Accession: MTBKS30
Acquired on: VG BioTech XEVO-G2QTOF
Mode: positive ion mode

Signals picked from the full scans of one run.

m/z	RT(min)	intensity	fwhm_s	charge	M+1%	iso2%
158.960	8.97	3.6e2	2	-	-	-
279.231	8.98	3.8e2	2	-	-	-
90.506	8.98	6.3e2	3	-	-	-
113.016	8.99	4.3e2	1	1	16	-
158.963	9.06	4.5e2	1	-	-	-
158.961	9.07	3.6e2	4	-	-	-
284.332	9.08	5.1e2	2	-	-	-
131.533	9.09	3.6e2	1	-	-	-
90.505	9.10	5.6e2	1	-	-	-
478.292	9.10	6.2e2	3	-	-	-
284.330	9.12	5.7e2	3	-	-	-
521.343	9.12	3.6e2	1	-	-	-
163.039	9.12	4.6e2	4	-	-	-
111.523	9.15	3.8e2	2	-	-	-
186.981	9.15	3.7e2	8	-	-	-
141.983	9.15	3.6e2	1	-	-	-
90.506	9.16	6.0e2	4	-	-	-
131.533	9.16	3.7e2	0	-	-	-
520.342	9.19	4.2e2	1	-	-	-
158.960	9.19	4.1e2	1	-	-	-
140.994	9.19	4.7e2	1	-	-	-
113.016	9.24	4.5e2	2	-	-	-
113.016	9.26	4.2e2	2	-	-	-
478.295	9.27	4.7e2	1	-	-	-
478.294	9.29	3.8e2	1	-	-	-
112.519	9.32	3.5e2	2	-	-	-
113.017	9.33	4.1e2	3	-	-	-
156.992	9.35	4.0e2	3	-	-	-
110.020	9.37	3.5e2	2	-	-	-
91.503	9.38	3.7e2	3	-	-	-
111.521	9.38	7.4e2	3	-	-	-
90.503	9.40	3.8e2	1	-	-	-
112.519	9.42	3.8e2	4	-	-	-
186.981	9.44	4.4e2	3	-	-	-
112.519	9.45	4.3e2	2	-	-	-
139.988	9.46	8.2e2	4	-	-	-
90.506	9.47	7.2e2	2	-	-	-
163.039	9.48	3.6e2	2	-	-	-
113.016	9.49	4.6e2	3	-	-	-
279.234	9.50	3.5e2	0	-	-	-
91.502	9.51	3.5e2	1	-	-	-
279.228	9.52	3.8e2	2	-	-	-
90.508	9.52	5.2e2	1	-	-	-
141.983	9.54	5.0e2	1	-	-	-
158.960	9.56	3.7e2	1	-	-	-
91.504	9.56	3.5e2	1	-	-	-
90.505	9.57	6.3e2	4	-	-	-
140.994	9.60	3.6e2	4	-	-	-
139.990	9.60	4.8e2	1	-	-	-
354.409	9.60	9.1e2	4	-	-	-
141.981	9.60	4.6e2	1	-	-	-
223.986	9.61	3.6e2	1	-	-	-
186.982	9.61	5.0e2	3	-	-	-
112.518	9.61	4.4e2	2	-	-	-
91.503	9.62	4.3e2	1	-	-	-
139.987	9.67	7.6e2	4	-	-	-
223.989	9.70	3.6e2	1	-	-	-
354.413	9.71	3.6e2	1	-	-	-
90.507	9.71	5.2e2	1	-	-	-
255.229	9.71	3.5e2	2	-	-	-
111.521	9.72	6.2e2	4	-	-	-
186.978	9.72	4.0e2	1	-	-	-
186.981	9.72	3.6e2	2	-	-	-
255.231	9.74	3.4e2	1	-	-	-
141.982	9.75	3.5e2	1	-	-	-
255.231	9.76	3.5e2	1	1	15	-
223.988	9.78	3.6e2	4	-	-	-
255.232	9.78	4.0e2	1	-	-	-
454.281	9.78	3.6e2	1	-	-	-
141.980	9.79	3.6e2	0	-	-	-
454.293	9.79	7.9e2	2	1	36	-
255.228	9.79	4.1e2	0	-	-	-
186.980	9.80	4.4e2	1	-	-	-
113.014	9.80	3.7e2	1	-	-	-
113.016	9.83	4.4e2	1	-	-	-
163.038	9.83	3.9e2	1	-	-	-
454.302	9.83	3.5e2	1	-	-	-
497.351	9.84	4.8e2	1	-	-	-
141.983	9.84	4.6e2	1	-	-	-
255.232	9.84	4.2e2	4	-	-	-
454.293	9.84	4.7e2	1	1	24	-
186.982	9.84	4.5e2	4	-	-	-
112.520	9.90	3.9e2	3	-	-	-
255.231	9.91	4.5e2	1	-	-	-
111.521	9.93	6.2e2	9	-	-	-
186.982	9.96	4.6e2	4	-	-	-
112.518	9.97	4.8e2	1	1	17	-
141.983	9.97	3.9e2	4	-	-	-
91.505	9.99	3.7e2	1	-	-	-
255.233	10.00	3.4e2	1	-	-	-
186.985	10.02	3.6e2	1	-	-	-
156.989	10.02	3.6e2	2	-	-	-
283.261	10.03	4.4e2	1	-	-	-
223.988	10.03	4.6e2	1	-	-	-
163.039	10.04	4.1e2	3	-	-	-
255.234	10.04	3.9e2	1	-	-	-
149.024	10.04	5.7e2	2	-	-	-
186.981	10.05	5.4e2	5	-	-	-
140.995	10.06	4.1e2	1	-	-	-
111.523	10.06	6.2e2	2	-	-	-
223.991	10.08	4.1e2	2	-	-	-
112.519	10.09	4.7e2	1	-	-	-
111.521	10.10	7.4e2	5	-	-	-
110.019	10.10	3.6e2	1	-	-	-
113.018	10.11	4.3e2	1	-	-	-
91.504	10.11	4.2e2	2	-	-	-
186.983	10.12	4.8e2	1	-	-	-
113.017	10.12	4.3e2	2	-	-	-
139.988	10.12	9.7e2	22	-	-	-
186.981	10.13	4.2e2	3	-	-	-
90.506	10.13	7.9e2	4	-	-	-
163.039	10.14	4.4e2	1	-	-	-
223.991	10.15	3.7e2	1	-	-	-
283.268	10.18	3.9e2	1	-	-	-
223.990	10.21	4.8e2	2	-	-	-
91.503	10.21	3.6e2	2	-	-	-
141.984	10.23	4.6e2	3	-	-	-
255.233	10.23	3.6e2	2	-	-	-
156.990	10.24	3.8e2	2	-	-	-
186.982	10.25	5.0e2	1	-	-	-
112.518	10.27	4.0e2	1	-	-	-
223.988	10.28	5.2e2	7	-	-	-
141.983	10.29	4.1e2	3	-	-	-
283.264	10.30	8.8e2	9	-	-	-
90.508	10.30	3.8e2	1	-	-	-
113.017	10.31	4.2e2	3	-	-	-
283.261	10.34	7.8e2	1	-	-	-
131.533	10.36	3.9e2	2	-	-	-
186.983	10.37	5.0e2	4	-	-	-
131.534	10.38	4.0e2	4	-	-	-
91.504	10.38	3.9e2	1	-	-	-
90.505	10.38	6.4e2	2	1	13	-
163.042	10.39	3.9e2	2	-	-	-
223.988	10.41	5.4e2	3	-	-	-
186.981	10.42	5.3e2	5	-	-	-
140.996	10.42	4.0e2	1	-	-	-
283.264	10.44	8.8e2	3	1	23	-
284.913	10.45	3.8e2	1	-	-	-
223.988	10.46	6.8e2	3	-	-	-
301.217	10.47	5.6e2	1	-	-	-
283.263	10.47	7.5e2	2	-	-	-
173.133	10.47	5.5e2	3	-	-	-
301.218	10.49	4.9e2	2	-	-	-
173.131	10.49	5.5e2	1	-	-	-
255.210	10.50	5.7e2	3	-	-	-
283.259	10.50	4.2e2	1	-	-	-
283.269	10.51	6.6e2	1	-	-	-
163.038	10.52	4.2e2	2	-	-	-
283.263	10.53	7.8e2	6	1	20	-
90.507	10.53	7.8e2	1	-	-	-
131.533	10.53	5.7e2	1	-	-	-
186.986	10.53	3.7e2	2	-	-	-
111.521	10.55	6.9e2	9	-	-	-
113.016	10.56	4.4e2	6	-	-	-
186.981	10.56	4.7e2	5	-	-	-
182.961	10.57	3.5e2	5	-	-	-
188.960	10.58	3.5e2	1	-	-	-
163.041	10.58	4.0e2	1	-	-	-
284.909	10.62	3.5e2	1	-	-	-
131.532	10.63	3.5e2	1	-	-	-
91.504	10.63	3.4e2	1	-	-	-
223.988	10.64	6.4e2	10	1	20	-
223.985	10.64	5.1e2	1	-	-	-
283.261	10.65	6.3e2	2	-	-	-
90.506	10.66	7.0e2	9	-	-	-
91.503	10.68	3.7e2	2	-	-	-
112.518	10.70	4.8e2	5	-	-	-
186.980	10.71	5.6e2	3	-	-	-
223.985	10.71	4.7e2	2	-	-	-
91.503	10.72	4.5e2	2	-	-	-
131.533	10.72	4.7e2	3	-	-	-
156.990	10.72	3.6e2	3	-	-	-
223.989	10.73	4.0e2	2	-	-	-
90.504	10.73	5.8e2	1	-	-	-
284.908	10.73	4.9e2	1	-	-	-
113.017	10.73	4.8e2	6	-	-	-
141.982	10.74	5.3e2	2	-	-	-
90.506	10.74	8.2e2	2	-	-	-
139.987	10.76	9.5e2	7	-	-	-
223.987	10.76	3.8e2	1	-	-	-
267.269	10.77	4.4e2	2	-	-	-
113.016	10.77	4.6e2	2	-	-	-
111.523	10.77	4.3e2	1	-	-	-
284.911	10.77	4.0e2	4	-	-	-
141.983	10.77	3.9e2	1	-	-	-
283.263	10.80	8.3e2	3	-	-	-
184.987	10.82	3.6e2	0	-	-	-
607.262	10.83	4.2e2	1	1	55	-
255.228	10.84	5.3e2	1	-	-	-
607.251	10.84	4.2e2	1	-	-	-
101.068	10.84	3.7e2	1	-	-	-
268.266	10.85	4.7e2	1	-	-	-
280.264	10.86	5.9e2	1	-	-	-
153.127	10.86	4.6e2	1	-	-	-
280.259	10.86	4.9e2	2	-	-	-
570.598	10.87	8.6e2	2	1	36	-
449.111	10.87	3.8e2	1	-	-	-
109.520	10.87	4.5e2	1	-	-	-
153.125	10.87	5.2e2	1	-	-	-
377.327	10.87	5.0e2	1	-	-	-
265.252	10.87	4.4e2	2	-	-	-
263.237	10.88	5.5e2	4	-	-	-
171.148	10.88	5.0e2	2	-	-	-
526.432	10.88	5.6e2	0	-	-	-
591.389	10.88	4.1e2	1	-	-	-
284.265	10.88	6.9e2	2	-	-	-
570.591	10.89	4.7e2	1	-	-	-
438.386	10.89	3.5e2	1	-	-	-
509.414	10.89	3.5e2	1	-	-	-
223.988	10.89	6.4e2	5	-	-	-
503.328	10.89	4.8e2	1	-	-	-
459.303	10.89	3.5e2	1	-	-	-
255.234	10.89	7.7e2	2	-	-	-
465.379	10.89	5.9e2	5	-	-	-
171.150	10.89	4.6e2	0	-	-	-
422.384	10.89	3.9e2	2	-	-	-
333.298	10.89	3.7e2	1	-	-	-
527.438	10.89	3.5e2	1	-	-	-
466.406	10.90	4.6e2	3	-	-	-
249.257	10.90	7.4e2	7	-	-	-
421.351	10.90	7.3e2	1	-	-	-
144.984	10.90	3.5e2	1	-	-	-
438.378	10.90	5.7e2	5	-	-	-
327.253	10.90	3.8e2	2	-	-	-
279.231	10.90	5.7e2	3	-	-	-
509.406	10.90	3.7e2	2	-	-	-
591.386	10.93	5.1e2	6	-	-	-
352.319	10.93	8.4e2	4	-	-	-
415.277	10.93	6.4e2	1	-	-	-
658.512	10.93	4.5e2	3	-	-	-
614.486	10.93	4.8e2	4	-	-	-
482.404	10.93	7.6e2	5	-	-	-
255.231	10.93	7.0e2	7	-	-	-
297.241	10.94	6.6e2	7	-	-	-
373.256	10.94	4.7e2	3	-	-	-
635.415	10.94	4.2e2	4	-	-	-
422.387	10.94	3.9e2	2	-	-	-
421.353	10.94	7.6e2	3	-	-	-
633.411	10.94	4.2e2	1	-	-	-
679.436	10.94	4.1e2	1	-	-	-
284.263	10.94	7.9e2	1	-	-	-
167.107	10.94	4.5e2	2	-	-	-
102.130	10.94	3.9e2	1	-	-	-
236.143	10.94	3.8e2	1	-	-	-
570.456	10.94	8.3e2	2	-	-	-
381.246	10.94	7.1e2	1	-	-	-
383.259	10.94	4.4e2	1	-	-	-
268.083	10.94	4.1e2	1	-	-	-
618.430	10.94	3.8e2	1	-	-	-
382.249	10.94	3.8e2	2	-	-	-
241.216	10.94	3.6e2	2	-	-	-
616.412	10.94	9.4e2	2	-	-	-
599.409	10.94	8.0e2	3	-	-	-
633.416	10.94	6.2e2	4	-	-	-
634.417	10.94	4.4e2	1	-	-	-
702.533	10.94	3.5e2	4	-	-	-
317.210	10.95	6.3e2	2	-	-	-
509.405	10.95	4.4e2	2	-	-	-
600.421	10.95	4.2e2	2	-	-	-
617.424	10.95	8.0e2	2	-	-	-
633.400	10.95	4.8e2	1	-	-	-
333.300	10.95	4.7e2	3	-	-	-
459.308	10.95	7.3e2	4	-	-	-
599.639	10.95	3.6e2	1	-	-	-
615.396	10.95	6.8e2	2	-	-	-
547.358	10.95	4.5e2	5	-	-	-
570.451	10.95	3.5e2	1	-	-	-
421.346	10.95	7.5e2	2	-	-	-
255.229	10.95	5.5e2	2	-	-	-
279.232	10.96	6.8e2	2	-	-	-
223.992	10.96	4.0e2	1	-	-	-
615.411	10.96	7.4e2	2	-	-	-
570.461	10.96	5.8e2	2	-	-	-
466.408	10.96	3.8e2	1	-	-	-
265.256	10.96	4.2e2	2	-	-	-
235.140	10.96	3.7e2	1	-	-	-
503.337	10.97	6.3e2	3	-	-	-
482.404	10.97	7.8e2	1	-	-	-
616.404	10.97	3.6e2	1	-	-	-
146.983	10.97	3.5e2	1	-	-	-
526.430	10.97	7.5e2	5	-	-	-
435.291	10.97	3.6e2	1	-	-	-
279.158	10.97	3.7e2	3	-	-	-
415.282	10.98	5.3e2	1	-	-	-
658.512	10.98	4.5e2	2	-	-	-
528.243	10.98	4.0e2	2	-	-	-
371.256	10.98	3.6e2	2	-	-	-
627.661	10.98	6.1e2	1	-	-	-
235.134	10.98	5.2e2	1	-	-	-
391.285	10.98	4.0e2	1	-	-	-
333.301	10.98	6.4e2	3	-	-	-
438.382	10.98	5.7e2	1	-	-	-
153.139	10.98	3.9e2	1	-	-	-
153.125	10.98	3.6e2	3	-	-	-
255.234	10.99	4.7e2	2	-	-	-
466.410	10.99	4.1e2	3	-	-	-
151.096	10.99	3.9e2	1	-	-	-
378.329	10.99	3.8e2	1	-	-	-
422.382	10.99	4.8e2	0	-	-	-
179.069	10.99	5.3e2	1	-	-	-
438.377	11.00	4.8e2	1	-	-	-
297.248	11.00	4.6e2	1	-	-	-
268.083	11.00	4.3e2	3	-	-	-
679.438	11.00	3.7e2	3	-	-	-
110.020	11.00	3.6e2	1	-	-	-
637.310	11.00	5.3e2	1	-	-	-
459.300	11.00	4.5e2	1	-	-	-
179.073	11.00	4.2e2	1	-	-	-
124.089	11.00	4.2e2	1	-	-	-
181.119	11.00	3.8e2	1	-	-	-
187.124	11.00	3.4e2	1	-	-	-
153.126	11.01	4.3e2	2	-	-	-
240.160	11.01	4.1e2	2	-	-	-
415.288	11.01	3.6e2	1	-	-	-
614.487	11.01	4.0e2	1	-	-	-
711.223	11.01	3.6e2	1	-	-	-
763.232	11.01	6.4e2	2	1	41	-
391.291	11.01	3.7e2	1	-	-	-
297.241	11.01	4.8e2	1	-	-	-
242.283	11.01	3.6e2	2	-	-	-
752.220	11.02	4.6e2	1	1	55	-
422.390	11.02	3.5e2	1	-	-	-
795.248	11.02	6.8e2	2	1	24	-
752.201	11.02	3.5e2	1	-	-	-
694.192	11.02	6.0e2	1	1	21	-
255.234	11.02	4.5e2	3	-	-	-
738.239	11.02	4.4e2	2	1	35	-
752.231	11.02	3.9e2	1	-	-	-
731.136	11.02	6.4e2	2	-	-	-
763.211	11.03	3.6e2	1	-	-	-
235.136	11.03	3.6e2	3	-	-	-
459.310	11.03	3.5e2	1	-	-	-
297.245	11.03	3.5e2	1	-	-	-
153.134	11.03	5.7e2	0	-	-	-
482.414	11.03	4.5e2	1	-	-	-
284.268	11.03	5.4e2	1	-	-	-
282.251	11.03	4.5e2	1	-	-	-
142.097	11.04	4.2e2	4	-	-	-
356.352	11.04	7.4e2	3	1	31	-
153.128	11.04	4.8e2	1	-	-	-
171.138	11.04	4.5e2	2	-	-	-
391.287	11.04	4.2e2	1	-	-	-
254.155	11.04	4.6e2	2	-	-	-
626.651	11.04	3.9e2	1	-	-	-
441.262	11.04	3.8e2	1	-	-	-
794.267	11.05	4.1e2	1	-	-	-
315.253	11.05	4.5e2	3	-	-	-
482.408	11.05	3.7e2	1	1	47	-
297.243	11.05	3.9e2	4	-	-	-
391.280	11.05	5.1e2	2	-	-	-
136.020	11.05	3.7e2	2	-	-	-
224.164	11.06	4.1e2	1	-	-	-
284.267	11.06	3.6e2	3	-	-	-
251.186	11.06	3.7e2	2	-	-	-
482.401	11.06	3.5e2	3	-	-	-
377.328	11.06	6.6e2	3	-	-	-
590.393	11.06	4.3e2	1	-	-	-
333.298	11.06	3.7e2	1	-	-	-
459.306	11.07	3.6e2	3	-	-	-
245.114	11.07	4.6e2	1	-	-	-
240.160	11.07	4.4e2	2	-	-	-
611.315	11.07	4.0e2	1	-	-	-
377.324	11.08	4.4e2	1	-	-	-
245.118	11.08	3.8e2	1	-	-	-
136.022	11.09	3.7e2	2	-	-	-
187.125	11.09	4.2e2	2	-	-	-
339.353	11.09	3.8e2	1	-	-	-
354.409	11.09	6.6e2	6	-	-	-
315.254	11.09	4.0e2	1	-	-	-
235.180	11.09	3.9e2	3	-	-	-
153.134	11.09	5.2e2	2	-	-	-
142.096	11.09	3.5e2	2	-	-	-
153.139	11.10	4.8e2	2	-	-	-
1241.535	11.10	7.4e2	2	1	66	-
659.232	11.11	6.8e2	2	-	-	-
284.265	11.11	3.4e2	1	-	-	-
660.226	11.11	4.8e2	1	1	34	-
240.162	11.11	5.1e2	1	-	-	-
624.291	11.11	3.9e2	1	-	-	-
284.294	11.12	3.8e2	2	-	-	-
265.253	11.12	4.3e2	2	-	-	-
281.246	11.12	8.7e2	3	-	-	-
171.147	11.13	7.3e2	1	-	-	-
207.163	11.13	6.9e2	1	-	-	-
251.187	11.13	5.3e2	3	-	-	-
338.341	11.13	7.6e2	3	-	-	-
609.274	11.14	7.6e2	2	1	24	-
354.409	11.14	5.4e2	2	1	35	-
371.101	11.14	4.4e2	2	-	-	-
240.161	11.14	4.4e2	2	-	-	-
245.113	11.14	3.7e2	1	-	-	-
235.180	11.14	5.7e2	1	-	-	-
267.271	11.14	4.8e2	1	-	-	-
153.141	11.14	3.8e2	1	-	-	-
284.289	11.14	3.7e2	1	-	-	-
281.251	11.15	6.2e2	2	-	-	-
295.228	11.15	3.7e2	2	-	-	-
207.160	11.15	6.7e2	5	-	-	-
182.189	11.15	3.7e2	1	-	-	-
283.264	11.15	6.4e2	2	-	-	-
